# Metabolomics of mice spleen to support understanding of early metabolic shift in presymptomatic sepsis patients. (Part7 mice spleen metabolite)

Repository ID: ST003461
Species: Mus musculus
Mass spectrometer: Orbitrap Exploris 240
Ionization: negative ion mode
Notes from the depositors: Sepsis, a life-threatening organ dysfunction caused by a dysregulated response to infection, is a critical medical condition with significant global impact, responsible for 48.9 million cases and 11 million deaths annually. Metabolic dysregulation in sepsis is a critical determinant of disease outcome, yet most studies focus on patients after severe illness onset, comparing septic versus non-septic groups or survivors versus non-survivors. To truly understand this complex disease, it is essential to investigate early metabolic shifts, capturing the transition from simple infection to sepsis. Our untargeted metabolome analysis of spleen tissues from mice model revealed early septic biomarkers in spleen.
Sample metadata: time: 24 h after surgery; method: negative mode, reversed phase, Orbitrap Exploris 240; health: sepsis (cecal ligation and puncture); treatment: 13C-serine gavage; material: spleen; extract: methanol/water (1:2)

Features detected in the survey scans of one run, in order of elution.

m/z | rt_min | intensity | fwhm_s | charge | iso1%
132.868 | 4.36 | 2.8e5 | 6 | - | -
162.839 | 4.36 | 2.8e5 | 5 | - | -
134.865 | 4.36 | 2.2e5 | 6 | - | -
336.859 | 4.36 | 2.0e5 | 6 | 1 | 9
180.900 | 4.36 | 1.8e5 | 5 | - | -
136.910 | 4.36 | 1.8e5 | 7 | - | -
155.874 | 4.36 | 1.5e5 | 5 | - | -
172.868 | 4.36 | 1.2e5 | 5 | - | -
128.878 | 4.36 | 1.1e5 | 5 | - | -
157.872 | 4.36 | 8.9e4 | 5 | - | -
136.863 | 4.36 | 8.5e4 | 6 | - | -
183.848 | 4.36 | 8.2e4 | 5 | - | -
326.830 | 4.36 | 8.0e4 | 5 | - | -
248.887 | 4.36 | 6.7e4 | 4 | - | -
182.897 | 4.36 | 6.1e4 | 5 | - | -
395.241 | 4.38 | 2.1e5 | 3 | - | -
407.009 | 4.38 | 2.1e5 | 3 | - | -
371.006 | 4.38 | 2.0e5 | 2 | - | -
396.981 | 4.38 | 1.2e5 | 3 | - | -
137.036 | 4.38 | 8.6e4 | 3 | - | -
362.042 | 4.39 | 4.9e5 | 3 | 1 | 12
272.089 | 4.39 | 4.5e5 | 3 | - | -
341.984 | 4.39 | 4.5e5 | 3 | 1 | 26
315.204 | 4.39 | 3.9e5 | 3 | - | -
352.013 | 4.39 | 3.8e5 | 3 | - | -
524.135 | 4.39 | 3.4e5 | 2 | - | -
569.102 | 4.39 | 2.0e5 | 2 | - | -
340.076 | 4.39 | 1.4e5 | 2 | - | -
362.011 | 4.39 | 1.3e5 | 3 | - | -
354.010 | 4.39 | 1.2e5 | 3 | - | -
526.131 | 4.39 | 1.2e5 | 2 | - | -
220.129 | 4.40 | 4.5e5 | 3 | - | -
244.130 | 4.40 | 4.2e5 | 3 | 1 | 14
89.024 | 4.40 | 4.1e5 | 7 | - | -
376.079 | 4.40 | 2.9e5 | 3 | - | -
358.047 | 4.40 | 2.8e5 | 3 | - | -
497.110 | 4.40 | 2.7e5 | 3 | 1 | 30
345.214 | 4.40 | 2.6e5 | 3 | - | -
488.158 | 4.40 | 2.6e5 | 3 | 1 | 26
317.044 | 4.40 | 2.5e5 | 3 | 1 | 12
218.117 | 4.40 | 2.0e5 | 3 | - | -
188.941 | 4.40 | 1.8e5 | 6 | 1 | 14
307.015 | 4.40 | 1.7e5 | 3 | - | -
487.082 | 4.40 | 1.4e5 | 3 | 1 | 41
452.112 | 4.40 | 1.3e5 | 3 | - | -
280.115 | 4.40 | 1.2e5 | 2 | - | -
157.931 | 4.40 | 1.1e5 | 4 | - | -
155.119 | 4.40 | 1.0e5 | 3 | - | -
245.060 | 4.40 | 9.7e4 | 3 | - | -
175.942 | 4.40 | 8.7e4 | 5 | - | -
525.180 | 4.40 | 7.5e4 | 3 | - | -
401.215 | 4.40 | 7.0e4 | 3 | - | -
325.082 | 4.40 | 6.8e4 | 3 | - | -
300.042 | 4.40 | 6.3e4 | 3 | - | -
485.226 | 4.41 | 3.6e5 | 3 | - | -
325.997 | 4.41 | 3.5e5 | 3 | 1 | 13
461.065 | 4.41 | 3.0e5 | 3 | - | -
215.104 | 4.41 | 2.5e5 | 8 | 1 | 9
232.931 | 4.41 | 2.5e5 | 5 | - | -
506.063 | 4.41 | 2.5e5 | 3 | - | -
460.057 | 4.41 | 1.8e5 | 3 | - | -
632.179 | 4.41 | 1.6e5 | 3 | - | -
483.928 | 4.41 | 1.6e5 | 3 | 1 | 42
367.000 | 4.41 | 1.5e5 | 3 | - | -
633.185 | 4.41 | 1.2e5 | 3 | - | -
229.937 | 4.41 | 9.8e4 | 6 | - | -
143.952 | 4.41 | 9.4e4 | 5 | - | -
334.005 | 4.41 | 8.1e4 | 3 | - | -
656.421 | 4.41 | 8.0e4 | 3 | - | -
425.922 | 4.41 | 6.6e4 | 4 | - | -
243.099 | 4.41 | 6.4e4 | 13 | - | -
169.098 | 4.41 | 6.4e4 | 3 | - | -
299.919 | 4.41 | 6.3e4 | 13 | - | -
324.989 | 4.42 | 4.2e5 | 5 | - | -
305.939 | 4.42 | 1.2e5 | 3 | - | -
315.968 | 4.42 | 1.1e5 | 4 | - | -
229.083 | 4.42 | 9.1e4 | 2 | - | -
307.936 | 4.42 | 7.7e4 | 3 | - | -
185.947 | 4.42 | 7.6e4 | 11 | - | -
370.994 | 4.42 | 7.5e4 | 4 | - | -
302.136 | 4.43 | 2.7e5 | 3 | - | -
323.113 | 4.43 | 1.6e5 | 2 | - | -
359.230 | 4.43 | 8.5e4 | 2 | - | -
386.113 | 4.43 | 8.4e4 | 2 | - | -
386.241 | 4.43 | 7.2e4 | 3 | - | -
231.099 | 4.44 | 3.6e5 | 3 | 1 | 11
339.959 | 4.44 | 2.1e5 | 3 | - | -
329.930 | 4.44 | 1.0e5 | 3 | - | -
731.383 | 4.44 | 8.1e4 | 3 | - | -
294.961 | 4.44 | 6.7e4 | 2 | - | -
304.990 | 4.44 | 6.3e4 | 3 | - | -
349.988 | 4.45 | 3.0e5 | 3 | - | -
217.083 | 4.45 | 2.3e5 | 3 | - | -
213.088 | 4.45 | 1.8e5 | 3 | - | -
127.870 | 4.45 | 7.6e4 | 3 | - | -
185.057 | 4.45 | 7.1e4 | 3 | - | -
331.927 | 4.45 | 6.2e4 | 3 | - | -
364.003 | 4.46 | 4.8e5 | 3 | 1 | 12
353.974 | 4.46 | 3.0e5 | 3 | 1 | 12
316.036 | 4.46 | 2.5e5 | 3 | - | -
306.008 | 4.46 | 2.2e5 | 3 | - | -
343.946 | 4.46 | 1.6e5 | 3 | - | -
173.093 | 4.46 | 1.6e5 | 3 | - | -
345.942 | 4.46 | 9.7e4 | 3 | - | -
274.105 | 4.46 | 9.1e4 | 4 | - | -
317.998 | 4.46 | 7.0e4 | 3 | - | -
308.977 | 4.46 | 6.9e4 | 3 | - | -
319.006 | 4.46 | 6.7e4 | 3 | - | -
343.210 | 4.46 | 6.2e4 | 3 | - | -
160.842 | 4.48 | 2.7e5 | 7 | - | -
126.881 | 4.48 | 1.6e5 | 5 | - | -
180.900 | 4.48 | 1.5e5 | 8 | - | -
170.871 | 4.48 | 1.4e5 | 8 | - | -
128.878 | 4.48 | 9.2e4 | 5 | - | -
408.086 | 4.48 | 7.1e4 | 3 | - | -
258.182 | 4.49 | 8.5e4 | 3 | - | -
386.241 | 4.49 | 6.7e4 | 3 | - | -
346.056 | 4.50 | 5.6e5 | 3 | 1 | 12
316.163 | 4.50 | 4.9e5 | 3 | - | -
89.024 | 4.50 | 4.0e5 | 14 | - | -
332.146 | 4.50 | 1.3e5 | 3 | - | -
665.064 | 4.51 | 3.3e5 | 3 | - | -
191.020 | 4.51 | 1.8e5 | 3 | - | -
343.995 | 4.51 | 1.4e5 | 13 | - | -
360.141 | 4.51 | 1.2e5 | 3 | - | -
667.066 | 4.51 | 1.2e5 | 2 | - | -
664.057 | 4.51 | 1.1e5 | 2 | - | -
329.220 | 4.51 | 9.2e4 | 3 | - | -
260.125 | 4.51 | 8.5e4 | 2 | - | -
633.128 | 4.51 | 7.9e4 | 2 | - | -
365.974 | 4.51 | 6.4e4 | 3 | - | -
247.094 | 4.52 | 2.9e5 | 3 | - | -
247.963 | 4.52 | 1.2e5 | 3 | - | -
237.934 | 4.52 | 1.0e5 | 4 | - | -
339.838 | 4.52 | 7.0e4 | 9 | - | -
227.905 | 4.52 | 6.5e4 | 5 | - | -
102.949 | 4.53 | 3.2e5 | 8 | - | -
215.868 | 4.53 | 3.0e5 | 5 | - | -
125.873 | 4.53 | 2.9e5 | 5 | - | -
227.894 | 4.53 | 2.5e5 | 9 | - | -
127.870 | 4.53 | 1.9e5 | 5 | - | -
197.902 | 4.53 | 1.5e5 | 9 | - | -
244.130 | 4.53 | 1.1e5 | 3 | - | -
207.837 | 4.53 | 7.6e4 | 4 | - | -
205.840 | 4.53 | 7.0e4 | 5 | - | -
221.842 | 4.53 | 6.2e4 | 4 | - | -
123.902 | 4.53 | 6.2e4 | 9 | - | -
373.209 | 4.54 | 3.0e5 | 3 | 1 | 21
137.899 | 4.54 | 1.9e5 | 5 | - | -
217.866 | 4.54 | 1.8e5 | 5 | - | -
456.222 | 4.54 | 1.2e5 | 3 | - | -
219.845 | 4.54 | 8.4e4 | 5 | - | -
296.956 | 4.55 | 3.0e5 | 3 | - | -
229.874 | 4.55 | 1.6e5 | 5 | - | -
250.922 | 4.55 | 1.3e5 | 3 | - | -
344.031 | 4.55 | 1.0e5 | 3 | - | -
276.899 | 4.55 | 8.6e4 | 3 | - | -
369.979 | 4.55 | 6.1e4 | 3 | - | -
313.959 | 4.57 | 2.1e5 | 3 | - | -
108.020 | 4.57 | 2.1e5 | 3 | - | -
239.903 | 4.57 | 1.7e5 | 5 | - | -
248.925 | 4.57 | 1.7e5 | 5 | - | -
286.141 | 4.57 | 1.6e5 | 5 | - | -
152.024 | 4.57 | 1.1e5 | 3 | - | -
286.928 | 4.57 | 1.0e5 | 3 | - | -
303.930 | 4.57 | 8.8e4 | 3 | - | -
337.960 | 4.57 | 8.6e4 | 3 | - | -
250.951 | 4.57 | 8.5e4 | 3 | - | -
700.884 | 4.57 | 8.3e4 | 3 | - | -
179.936 | 4.57 | 8.1e4 | 12 | - | -
236.930 | 4.57 | 7.8e4 | 10 | - | -
199.899 | 4.57 | 6.1e4 | 5 | - | -
414.284 | 4.58 | 1.2e5 | 3 | - | -
308.125 | 4.59 | 5.2e5 | 3 | - | -
362.051 | 4.59 | 2.3e5 | 3 | - | -
376.057 | 4.59 | 2.2e5 | 2 | - | -
366.028 | 4.59 | 1.8e5 | 3 | - | -
356.000 | 4.59 | 1.7e5 | 3 | - | -
288.120 | 4.59 | 1.6e5 | 4 | - | -
345.214 | 4.59 | 1.2e5 | 3 | - | -
357.997 | 4.59 | 9.7e4 | 3 | - | -
187.109 | 4.60 | 4.3e5 | 3 | - | -
116.929 | 4.60 | 1.7e5 | 62 | - | -
564.093 | 4.60 | 1.1e5 | 3 | - | -
342.987 | 4.61 | 4.6e5 | 3 | - | -
540.044 | 4.61 | 3.6e5 | 2 | - | -
359.031 | 4.61 | 3.4e5 | 3 | - | -
302.045 | 4.61 | 2.7e5 | 3 | 1 | 21
111.020 | 4.61 | 2.6e5 | 3 | - | -
162.982 | 4.61 | 1.9e5 | 7 | - | -
407.052 | 4.61 | 1.8e5 | 4 | 1 | 22
576.020 | 4.61 | 1.7e5 | 3 | - | -
488.918 | 4.61 | 1.2e5 | 3 | - | -
331.036 | 4.61 | 1.2e5 | 3 | - | -
110.025 | 4.61 | 1.0e5 | 3 | - | -
459.257 | 4.61 | 8.9e4 | 3 | - | -
333.094 | 4.61 | 8.9e4 | 3 | - | -
332.959 | 4.61 | 8.8e4 | 3 | - | -
331.060 | 4.61 | 8.7e4 | 3 | - | -
385.989 | 4.61 | 8.2e4 | 3 | - | -
384.993 | 4.61 | 7.2e4 | 3 | - | -
152.035 | 4.61 | 6.8e4 | 3 | - | -
153.031 | 4.61 | 6.5e4 | 3 | - | -
338.184 | 4.62 | 2.2e5 | 3 | - | -
134.865 | 4.62 | 2.0e5 | 17 | - | -
359.110 | 4.62 | 1.7e5 | 3 | - | -
403.904 | 4.62 | 1.1e5 | 3 | - | -
405.901 | 4.62 | 8.9e4 | 3 | - | -
371.921 | 4.62 | 8.7e4 | 3 | - | -
516.259 | 4.62 | 7.5e4 | 3 | - | -
347.109 | 4.62 | 6.9e4 | 3 | - | -
275.089 | 4.63 | 5.1e5 | 3 | 1 | 14
132.868 | 4.63 | 2.6e5 | 16 | - | -
364.003 | 4.63 | 1.2e5 | 3 | - | -
103.040 | 4.63 | 1.0e5 | 9 | - | -
353.975 | 4.63 | 8.2e4 | 3 | - | -
129.019 | 4.63 | 8.1e4 | 4 | - | -
115.040 | 4.63 | 6.7e4 | 5 | - | -
429.986 | 4.64 | 6.1e4 | 2 | - | -
276.102 | 4.65 | 5.2e5 | 3 | 1 | 10
345.039 | 4.65 | 2.7e5 | 3 | - | -
130.087 | 4.65 | 1.4e5 | 3 | - | -
589.322 | 4.65 | 1.1e5 | 3 | - | -
371.976 | 4.65 | 8.7e4 | 3 | - | -
582.289 | 4.65 | 8.5e4 | 2 | - | -
227.104 | 4.65 | 7.3e4 | 3 | - | -
302.136 | 4.66 | 4.2e5 | 3 | - | -
344.031 | 4.66 | 3.7e5 | 3 | - | -
102.949 | 4.66 | 3.4e5 | 7 | - | -
201.124 | 4.66 | 2.2e5 | 3 | - | -
162.023 | 4.66 | 2.1e5 | 3 | - | -
334.003 | 4.66 | 1.6e5 | 3 | - | -
369.979 | 4.66 | 1.6e5 | 3 | - | -
406.093 | 4.66 | 1.5e5 | 3 | - | -
436.093 | 4.66 | 1.1e5 | 3 | - | -
319.108 | 4.66 | 7.3e4 | 3 | - | -
380.008 | 4.66 | 6.4e4 | 3 | - | -
403.068 | 4.68 | 3.9e5 | 2 | - | -
372.139 | 4.68 | 2.7e5 | 2 | - | -
393.040 | 4.68 | 2.6e5 | 2 | - | -
383.011 | 4.68 | 1.8e5 | 2 | - | -
286.888 | 4.68 | 1.7e5 | 3 | - | -
260.940 | 4.68 | 1.4e5 | 3 | - | -
358.071 | 4.68 | 1.3e5 | 2 | - | -
250.911 | 4.68 | 1.2e5 | 3 | - | -
274.141 | 4.68 | 1.1e5 | 3 | - | -
296.917 | 4.68 | 8.8e4 | 3 | - | -
758.416 | 4.68 | 8.7e4 | 3 | - | -
288.885 | 4.68 | 8.2e4 | 3 | - | -
395.036 | 4.68 | 7.7e4 | 3 | - | -
652.343 | 4.69 | 2.0e5 | 2 | - | -
263.071 | 4.70 | 2.9e5 | 3 | - | -
245.060 | 4.70 | 2.5e5 | 3 | - | -
315.168 | 4.70 | 1.4e5 | 3 | - | -
332.146 | 4.70 | 1.2e5 | 3 | - | -
596.296 | 4.70 | 1.2e5 | 3 | - | -
419.990 | 4.71 | 2.4e5 | 3 | - | -
404.205 | 4.71 | 2.1e5 | 3 | 1 | 20
464.988 | 4.71 | 2.0e5 | 3 | - | -
528.352 | 4.71 | 1.7e5 | 3 | - | -
565.921 | 4.71 | 1.1e5 | 3 | - | -
454.959 | 4.71 | 1.1e5 | 3 | - | -
444.931 | 4.71 | 9.1e4 | 3 | - | -
446.927 | 4.71 | 8.2e4 | 3 | - | -
349.868 | 4.71 | 7.4e4 | 29 | - | -
415.145 | 4.71 | 6.3e4 | 3 | - | -
337.128 | 4.71 | 6.2e4 | 3 | - | -
161.045 | 4.72 | 2.1e5 | 3 | - | -
850.947 | 4.72 | 1.7e5 | 3 | 2 | 72
816.436 | 4.72 | 1.3e5 | 3 | 2 | 106
403.104 | 4.72 | 1.3e5 | 3 | - | -
247.962 | 4.72 | 7.1e4 | 4 | - | -
201.088 | 4.73 | 4.6e5 | 3 | 1 | 9
102.949 | 4.73 | 3.3e5 | 7 | - | -
213.124 | 4.73 | 1.7e5 | 3 | - | -
304.151 | 4.73 | 6.6e4 | 3 | - | -
486.218 | 4.74 | 4.7e5 | 3 | - | -
89.024 | 4.74 | 3.6e5 | 7 | - | -
435.221 | 4.74 | 3.3e5 | 3 | - | -
372.225 | 4.74 | 3.2e5 | 3 | - | -
418.231 | 4.74 | 3.1e5 | 3 | - | -
340.199 | 4.74 | 2.3e5 | 3 | - | -
348.008 | 4.74 | 1.6e5 | 3 | - | -
337.980 | 4.74 | 1.2e5 | 3 | - | -
363.084 | 4.74 | 1.0e5 | 3 | - | -
666.231 | 4.74 | 9.7e4 | 3 | - | -
261.109 | 4.74 | 8.5e4 | 3 | - | -
345.128 | 4.75 | 4.3e5 | 3 | - | -
331.060 | 4.75 | 3.1e5 | 3 | - | -
321.031 | 4.75 | 2.5e5 | 3 | - | -
437.089 | 4.75 | 2.5e5 | 4 | 1 | 25
235.120 | 4.75 | 2.1e5 | 3 | - | -
330.052 | 4.75 | 2.0e5 | 3 | - | -
303.123 | 4.75 | 1.9e5 | 3 | - | -
381.139 | 4.75 | 1.8e5 | 3 | - | -
320.023 | 4.75 | 1.7e5 | 3 | - | -
267.146 | 4.75 | 1.6e5 | 3 | - | -
475.205 | 4.75 | 1.5e5 | 3 | - | -
392.091 | 4.75 | 1.5e5 | 3 | 1 | 22
427.060 | 4.75 | 1.4e5 | 3 | 1 | 18
333.060 | 4.75 | 1.2e5 | 3 | - | -
316.152 | 4.75 | 1.1e5 | 3 | - | -
471.264 | 4.75 | 1.1e5 | 3 | - | -
613.198 | 4.75 | 1.1e5 | 3 | - | -
474.221 | 4.75 | 1.1e5 | 2 | - | -
347.104 | 4.75 | 1.0e5 | 3 | - | -
374.062 | 4.75 | 9.8e4 | 3 | - | -
323.028 | 4.75 | 9.2e4 | 2 | - | -
232.132 | 4.75 | 8.1e4 | 2 | - | -
364.033 | 4.75 | 7.3e4 | 2 | - | -
577.220 | 4.75 | 6.6e4 | 3 | - | -
476.991 | 4.75 | 6.4e4 | 2 | - | -
603.338 | 4.76 | 2.1e5 | 3 | - | -
359.993 | 4.76 | 1.0e5 | 3 | - | -
379.006 | 4.76 | 9.9e4 | 3 | - | -
354.004 | 4.76 | 7.8e4 | 3 | - | -
434.016 | 4.76 | 7.5e4 | 3 | - | -
389.035 | 4.76 | 6.5e4 | 4 | - | -
322.020 | 4.76 | 6.3e4 | 3 | - | -
444.045 | 4.76 | 6.3e4 | 3 | - | -
346.056 | 4.78 | 1.7e5 | 3 | - | -
197.902 | 4.78 | 1.5e5 | 19 | - | -
485.237 | 4.78 | 9.7e4 | 3 | 1 | 27
163.941 | 4.78 | 9.6e4 | 22 | - | -
134.988 | 4.78 | 8.5e4 | 23 | - | -
187.861 | 4.79 | 9.5e4 | 19 | - | -
301.131 | 4.80 | 4.2e5 | 3 | 1 | 24
251.053 | 4.80 | 2.2e5 | 3 | - | -
375.918 | 4.80 | 1.3e5 | 3 | - | -
339.941 | 4.80 | 1.1e5 | 4 | - | -
420.974 | 4.80 | 8.3e4 | 2 | - | -
136.863 | 4.80 | 7.7e4 | 12 | - | -
377.915 | 4.80 | 7.6e4 | 4 | - | -
349.970 | 4.80 | 6.9e4 | 3 | - | -
346.162 | 4.81 | 1.5e5 | 3 | - | -
274.141 | 4.81 | 1.4e5 | 3 | 1 | 16
318.167 | 4.81 | 1.4e5 | 3 | - | -
831.422 | 4.82 | 1.4e5 | 3 | - | -
288.120 | 4.82 | 1.3e5 | 3 | - | -
345.178 | 4.82 | 7.4e4 | 2 | - | -
469.205 | 4.82 | 6.3e4 | 3 | - | -
886.465 | 4.83 | 3.6e5 | 3 | 2 | 86
244.130 | 4.83 | 2.3e5 | 3 | 1 | 9
229.874 | 4.83 | 1.8e5 | 19 | - | -
205.840 | 4.83 | 1.2e5 | 7 | - | -
172.868 | 4.83 | 9.9e4 | 20 | - | -
211.918 | 4.83 | 9.3e4 | 14 | - | -
511.793 | 4.83 | 6.9e4 | 18 | - | -
373.209 | 4.83 | 6.9e4 | 3 | - | -
286.189 | 4.83 | 6.5e4 | 3 | - | -
182.897 | 4.83 | 6.2e4 | 19 | - | -
338.859 | 4.83 | 6.1e4 | 22 | - | -
382.173 | 4.84 | 5.3e5 | 3 | 1 | 16
215.868 | 4.84 | 4.2e5 | 7 | - | -
125.873 | 4.84 | 3.9e5 | 7 | - | -
217.866 | 4.84 | 2.6e5 | 14 | - | -
127.870 | 4.84 | 2.2e5 | 7 | - | -
402.236 | 4.84 | 1.2e5 | 3 | - | -
207.837 | 4.84 | 1.1e5 | 7 | - | -
307.856 | 4.84 | 1.1e5 | 21 | - | -
221.843 | 4.84 | 8.8e4 | 12 | - | -
231.871 | 4.84 | 7.4e4 | 14 | - | -
123.902 | 4.84 | 7.1e4 | 11 | - | -
199.072 | 4.85 | 1.2e5 | 3 | - | -
414.247 | 4.85 | 9.5e4 | 3 | - | -
277.086 | 4.87 | 5.2e5 | 3 | 1 | 12
515.146 | 4.87 | 1.6e5 | 3 | - | -
357.251 | 4.87 | 1.4e5 | 3 | - | -
730.365 | 4.88 | 4.7e5 | 3 | 1 | 34
343.199 | 4.88 | 3.4e5 | 3 | - | -
418.144 | 4.88 | 2.8e5 | 3 | - | -
888.444 | 4.88 | 2.6e5 | 3 | 1 | 41
258.146 | 4.88 | 2.0e5 | 3 | - | -
393.040 | 4.88 | 1.7e5 | 3 | - | -
429.016 | 4.88 | 1.4e5 | 3 | - | -
561.152 | 4.88 | 1.3e5 | 3 | - | -
431.013 | 4.88 | 9.6e4 | 3 | - | -
403.068 | 4.88 | 8.6e4 | 2 | - | -
102.949 | 4.89 | 3.3e5 | 10 | - | -
438.211 | 4.89 | 1.3e5 | 3 | - | -
315.167 | 4.89 | 7.5e4 | 3 | - | -
845.392 | 4.89 | 6.9e4 | 3 | 1 | 29
302.172 | 4.90 | 2.7e5 | 3 | 1 | 15
136.910 | 4.90 | 2.1e5 | 22 | - | -
137.899 | 4.90 | 2.0e5 | 14 | - | -
180.900 | 4.90 | 1.8e5 | 22 | - | -
601.248 | 4.90 | 1.7e5 | 3 | - | -
219.845 | 4.90 | 1.3e5 | 11 | - | -
329.183 | 4.90 | 1.2e5 | 3 | - | -
183.848 | 4.90 | 9.5e4 | 19 | - | -
376.067 | 4.90 | 7.2e4 | 3 | - | -
238.858 | 4.90 | 6.8e4 | 11 | - | -
766.401 | 4.91 | 2.8e5 | 3 | 1 | 42
357.226 | 4.91 | 1.6e5 | 2 | - | -
613.278 | 4.91 | 1.4e5 | 3 | - | -
695.349 | 4.91 | 9.9e4 | 3 | - | -
358.047 | 4.92 | 2.5e5 | 3 | - | -
348.018 | 4.92 | 2.1e5 | 3 | - | -
823.444 | 4.92 | 1.9e5 | 3 | 2 | 74
773.455 | 4.92 | 1.7e5 | 3 | - | -
